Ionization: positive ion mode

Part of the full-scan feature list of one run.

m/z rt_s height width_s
540.467 842 1.0e1 4
113.523 842 5.1e0 7
466.264 844 2.3e1 4
158.964 844 2.0e1 8
504.465 844 6.1e0 3
112.091 844 4.4e0 3
337.158 845 3.6e1 2
271.099 845 2.3e1 6
417.251 845 2.1e1 5
541.189 845 1.7e1 4
466.420 845 1.0e1 4
452.398 846 2.8e1 6
145.961 846 2.3e1 7
685.130 846 9.1e0 3
117.971 846 9.1e0 7
540.455 846 9.1e0 5
186.984 847 3.3e1 4
261.225 847 1.7e1 7
235.174 847 1.5e1 4
338.353 847 1.0e1 5
378.353 847 8.1e0 5
421.367 847 6.1e0 4
182.965 847 4.2e1 7
115.970 847 2.1e1 11
790.605 848 1.4e1 4
399.313 848 1.3e1 3
313.906 848 8.1e0 4
511.224 848 5.1e0 5
417.246 848 2.3e1 5
100.011 848 1.5e1 7
707.477 848 8.1e0 5
336.166 849 2.7e1 5
113.965 849 1.4e1 16
102.137 849 8.1e0 5
542.178 849 6.1e0 4
114.016 849 9.1e0 5
584.480 849 6.1e0 7
290.618 850 2.2e1 3
578.203 850 1.8e1 9
526.436 850 1.8e1 5
102.130 850 9.4e0 4
241.890 850 2.2e1 8
550.527 850 5.1e0 4
113.018 851 3.6e1 56
449.263 851 1.6e1 5
377.331 851 8.1e0 5
504.461 851 4.1e0 5
639.120 851 1.6e1 9
536.203 851 9.1e0 3
534.540 851 5.1e0 4
484.298 852 7.2e0 4
619.429 852 7.1e0 5
102.508 852 5.1e0 8
100.958 852 1.0e1 2
142.993 853 1.8e1 6
178.999 853 8.1e0 5
927.245 853 4.1e0 3
165.991 854 1.8e1 3
115.967 854 2.7e1 20
537.197 854 1.5e1 5
302.975 854 1.3e1 4
103.953 854 5.1e0 4
570.450 855 1.3e1 4
531.411 856 2.4e1 5
506.262 856 1.4e1 4
100.014 856 1.8e1 27
541.198 857 4.5e1 3
101.014 857 1.1e1 5
185.993 857 7.5e0 5
100.965 857 7.1e0 3
505.256 857 4.7e1 5
337.286 857 1.6e1 5
540.176 857 1.5e1 4
619.475 857 8.1e0 4
154.971 858 1.6e1 4
496.429 858 1.3e1 4
701.122 858 4.1e0 4
140.994 858 3.7e1 7
186.988 858 2.9e1 5
290.609 858 1.4e1 7
468.264 858 7.1e0 4
102.130 859 1.1e1 3
137.964 859 1.1e1 3
641.121 860 1.9e1 3
399.315 860 1.5e1 3
156.995 860 1.5e1 4
417.233 860 1.4e1 6
100.958 860 8.1e0 5
377.312 860 7.1e0 3
112.519 861 3.7e1 29
158.964 861 1.5e1 9
114.021 861 8.5e0 4
485.290 862 2.8e1 7
506.257 862 1.5e1 4
291.103 862 6.1e0 4
467.280 862 4.1e1 5
145.962 862 1.9e1 4
639.123 862 1.1e1 4
576.562 862 5.1e0 3
449.268 863 2.6e1 4
